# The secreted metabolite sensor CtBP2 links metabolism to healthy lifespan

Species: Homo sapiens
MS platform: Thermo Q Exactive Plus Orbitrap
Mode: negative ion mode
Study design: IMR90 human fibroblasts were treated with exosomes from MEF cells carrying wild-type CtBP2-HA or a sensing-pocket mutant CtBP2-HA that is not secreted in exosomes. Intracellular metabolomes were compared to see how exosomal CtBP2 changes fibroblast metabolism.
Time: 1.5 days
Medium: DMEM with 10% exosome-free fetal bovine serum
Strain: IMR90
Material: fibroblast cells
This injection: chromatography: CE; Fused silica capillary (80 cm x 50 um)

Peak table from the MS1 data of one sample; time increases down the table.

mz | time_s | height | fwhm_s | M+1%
683.019 | 464 | 8.4e3 | 6 | -
413.148 | 464 | 5.5e3 | 4 | -
444.972 | 464 | 5.1e3 | 10 | -
212.023 | 464 | 3.4e4 | 4 | -
211.001 | 464 | 2.7e4 | 4 | -
852.092 | 464 | 1.9e4 | 3 | 22
98.974 | 464 | 6.2e3 | 9 | -
308.978 | 464 | 6.0e3 | 3 | -
79.957 | 464 | 5.2e3 | 3 | -
329.046 | 465 | 8.5e4 | 3 | 15
561.123 | 465 | 1.1e4 | 2 | -
389.290 | 465 | 5.6e3 | 5 | -
310.000 | 465 | 4.7e3 | 3 | -
427.023 | 465 | 1.6e4 | 3 | -
141.017 | 465 | 1.2e4 | 52 | -
558.064 | 465 | 1.1e4 | 3 | -
189.034 | 465 | 9.0e3 | 4 | -
554.123 | 466 | 8.9e3 | 4 | 27
94.981 | 466 | 4.6e4 | 14 | -
216.928 | 466 | 7.6e3 | 9 | -
412.882 | 466 | 6.2e3 | 8 | -
510.859 | 466 | 4.8e3 | 7 | -
176.936 | 467 | 3.3e4 | 5 | -
488.877 | 467 | 2.6e4 | 7 | -
158.925 | 467 | 9.0e3 | 13 | -
414.845 | 467 | 5.5e3 | 6 | -
610.799 | 467 | 2.3e4 | 6 | -
512.822 | 467 | 1.9e4 | 6 | -
236.903 | 467 | 1.1e4 | 6 | -
432.856 | 467 | 7.6e3 | 7 | -
314.905 | 467 | 6.1e3 | 9 | -
254.913 | 467 | 5.8e3 | 5 | -
334.879 | 468 | 1.6e4 | 6 | 7
76.970 | 469 | 1.6e4 | 2 | -
194.946 | 469 | 2.2e5 | 17 | -
292.923 | 469 | 1.1e5 | 10 | -
390.900 | 469 | 5.5e4 | 9 | -
193.100 | 469 | 4.3e4 | 6 | 8
75.562 | 469 | 1.9e4 | 6 | -
586.854 | 469 | 1.5e4 | 7 | -
144.066 | 469 | 9.0e3 | 4 | -
162.041 | 469 | 7.4e3 | 3 | -
245.114 | 469 | 5.6e3 | 3 | -
174.947 | 470 | 3.9e4 | 44 | -
536.068 | 470 | 2.9e4 | 5 | 16
189.051 | 470 | 6.0e3 | 7 | -
108.996 | 470 | 4.1e4 | 4 | -
634.045 | 470 | 5.8e3 | 4 | -
267.530 | 471 | 6.3e3 | 5 | -
147.066 | 471 | 1.2e4 | 5 | -
171.041 | 471 | 6.2e3 | 6 | -
663.024 | 472 | 2.2e5 | 6 | 19
761.001 | 472 | 8.0e4 | 5 | 17
858.979 | 472 | 1.8e4 | 5 | 19
146.045 | 472 | 1.8e4 | 3 | -
75.561 | 472 | 1.6e4 | 4 | -
956.956 | 472 | 9.6e3 | 5 | 24
73.671 | 472 | 8.7e3 | 5 | -
96.968 | 472 | 4.8e3 | 7 | -
282.522 | 473 | 7.1e4 | 6 | 21
522.041 | 473 | 7.0e4 | 6 | 14
453.020 | 473 | 4.2e4 | 6 | 11
587.029 | 473 | 1.1e4 | 5 | 13
685.006 | 473 | 8.8e3 | 6 | 25
176.038 | 473 | 7.6e3 | 5 | -
323.028 | 473 | 4.9e3 | 6 | -
782.983 | 473 | 6.0e3 | 6 | -
176.936 | 474 | 2.5e4 | 6 | -
165.040 | 475 | 1.5e4 | 6 | -
129.092 | 475 | 8.4e3 | 5 | -
810.077 | 475 | 5.6e3 | 3 | -
747.541 | 475 | 5.0e3 | 3 | -
128.035 | 476 | 9.0e4 | 2 | -
734.081 | 476 | 5.3e3 | 6 | -
698.553 | 476 | 5.2e3 | 3 | -
723.090 | 476 | 6.4e3 | 3 | -
363.981 | 476 | 4.8e3 | 7 | -
146.042 | 478 | 3.7e4 | 3 | -
341.999 | 478 | 3.9e4 | 7 | 6
266.004 | 478 | 1.4e4 | 10 | -
709.632 | 478 | 9.0e3 | 3 | -
168.028 | 478 | 7.2e3 | 7 | -
660.643 | 479 | 1.6e4 | 7 | -
146.027 | 479 | 1.5e4 | 5 | -
783.159 | 479 | 1.2e4 | 7 | -
413.057 | 479 | 9.9e3 | 8 | -
110.985 | 479 | 8.8e3 | 46 | -
856.687 | 479 | 8.3e3 | 5 | 31
244.029 | 479 | 4.9e3 | 7 | -
162.041 | 480 | 1.5e4 | 9 | -
128.035 | 481 | 2.6e5 | 4 | -
734.170 | 481 | 1.7e4 | 8 | -
246.027 | 481 | 1.6e4 | 10 | -
683.018 | 481 | 8.3e3 | 8 | -
1028.777 | 481 | 5.9e3 | 4 | -
930.211 | 481 | 7.9e3 | 8 | 58
316.084 | 481 | 6.2e3 | 7 | -
1003.739 | 481 | 5.1e3 | 6 | -
685.683 | 482 | 1.8e4 | 6 | -
636.105 | 482 | 7.3e3 | 9 | -
386.095 | 482 | 5.5e3 | 13 | -
768.071 | 482 | 5.1e3 | 4 | -
758.709 | 482 | 3.7e4 | 7 | -
807.697 | 482 | 2.0e4 | 7 | 65
734.671 | 482 | 1.1e4 | 7 | 53
906.764 | 482 | 9.8e3 | 4 | -
882.226 | 482 | 5.9e3 | 4 | -
661.144 | 483 | 1.1e4 | 4 | -
331.054 | 483 | 9.0e3 | 8 | -
858.278 | 483 | 7.5e3 | 2 | -
955.842 | 483 | 6.3e3 | 5 | -
78.959 | 483 | 2.7e5 | 6 | -
611.655 | 483 | 1.7e4 | 5 | 61
881.725 | 483 | 1.2e4 | 7 | -
129.019 | 483 | 7.4e3 | 8 | -
71.910 | 483 | 6.0e3 | 5 | -
696.030 | 483 | 5.1e3 | 10 | -
682.014 | 484 | 6.8e4 | 9 | -
709.720 | 484 | 6.7e4 | 5 | 17
856.774 | 484 | 5.8e4 | 5 | 84
734.257 | 484 | 4.3e4 | 3 | 52
1028.365 | 484 | 2.1e4 | 3 | 24
1003.827 | 484 | 1.9e4 | 4 | 103
979.790 | 484 | 1.6e4 | 5 | -
759.712 | 484 | 1.2e4 | 6 | -
587.117 | 484 | 1.0e4 | 2 | -
146.330 | 484 | 8.0e3 | 5 | -
1028.867 | 484 | 7.7e3 | 3 | 64
980.292 | 484 | 7.2e3 | 5 | -
1028.307 | 484 | 6.9e3 | 3 | -
145.763 | 484 | 6.7e3 | 3 | -
995.648 | 484 | 6.5e3 | 3 | -
166.066 | 484 | 6.1e3 | 10 | -
85.029 | 484 | 4.8e3 | 7 | -
783.247 | 484 | 8.1e4 | 4 | 49
685.182 | 484 | 6.2e4 | 6 | -
315.081 | 484 | 5.0e4 | 8 | -
881.312 | 484 | 4.2e4 | 3 | 39
807.784 | 484 | 3.7e4 | 4 | 64
930.300 | 484 | 3.5e4 | 5 | 68
767.067 | 484 | 3.1e4 | 7 | -
660.731 | 484 | 2.9e4 | 2 | 20
636.193 | 484 | 2.7e4 | 3 | 50
391.075 | 484 | 2.3e4 | 8 | -
906.263 | 484 | 2.2e4 | 5 | -
881.813 | 484 | 1.3e4 | 4 | 125
833.237 | 484 | 1.3e4 | 5 | -
954.840 | 484 | 1.2e4 | 5 | 101
294.096 | 484 | 9.6e3 | 3 | -
328.125 | 484 | 6.6e3 | 7 | -
339.086 | 485 | 1.9e5 | 2 | -
74.025 | 485 | 2.4e4 | 3 | -
116.035 | 485 | 2.1e4 | 3 | -
881.224 | 485 | 1.9e4 | 2 | -
110.985 | 485 | 9.0e3 | 108 | -
98.025 | 485 | 8.4e3 | 3 | -
84.045 | 485 | 6.0e3 | 3 | -
763.429 | 485 | 5.0e3 | 3 | -
763.403 | 485 | 4.9e3 | 2 | -
288.021 | 485 | 2.1e4 | 2 | -
813.055 | 485 | 2.0e4 | 3 | -
497.101 | 485 | 7.1e3 | 2 | -
290.010 | 486 | 2.9e5 | 2 | -
535.037 | 486 | 1.2e5 | 3 | 13
149.061 | 486 | 3.4e4 | 2 | -
176.936 | 486 | 2.8e4 | 2 | -
259.130 | 486 | 1.9e4 | 2 | -
468.129 | 486 | 1.5e4 | 2 | -
76.970 | 486 | 1.4e4 | 2 | -
149.045 | 486 | 6.2e3 | 9 | -
633.013 | 486 | 2.3e4 | 2 | -
267.015 | 486 | 2.1e4 | 2 | -
199.043 | 486 | 5.4e3 | 2 | -
162.023 | 487 | 1.1e4 | 3 | -
94.981 | 487 | 4.5e4 | 3 | -
167.021 | 488 | 2.8e4 | 3 | -
88.040 | 488 | 1.6e4 | 3 | -
228.028 | 488 | 1.3e4 | 3 | -
245.114 | 488 | 1.1e4 | 4 | 18
131.054 | 488 | 6.2e3 | 2 | -
137.036 | 488 | 5.5e3 | 3 | -
154.947 | 488 | 4.9e3 | 10 | -
76.970 | 488 | 1.6e4 | 4 | -
236.903 | 488 | 1.2e4 | 17 | -
412.882 | 490 | 6.7e3 | 18 | -
349.054 | 490 | 7.6e4 | 4 | 10
447.031 | 490 | 2.3e4 | 4 | 10
126.002 | 490 | 1.8e4 | 3 | -
269.984 | 490 | 1.2e4 | 3 | -
545.008 | 490 | 1.2e4 | 4 | 11
128.017 | 490 | 6.6e3 | 3 | -
642.985 | 490 | 6.0e3 | 4 | -
467.091 | 490 | 5.2e3 | 3 | -
83.991 | 490 | 5.0e3 | 3 | -
115.076 | 491 | 2.3e4 | 3 | 9
451.025 | 491 | 1.2e4 | 3 | 27
98.974 | 491 | 6.8e3 | 11 | -
608.836 | 491 | 4.9e3 | 17 | -
353.049 | 492 | 9.5e4 | 3 | 20
94.981 | 492 | 4.6e4 | 16 | -
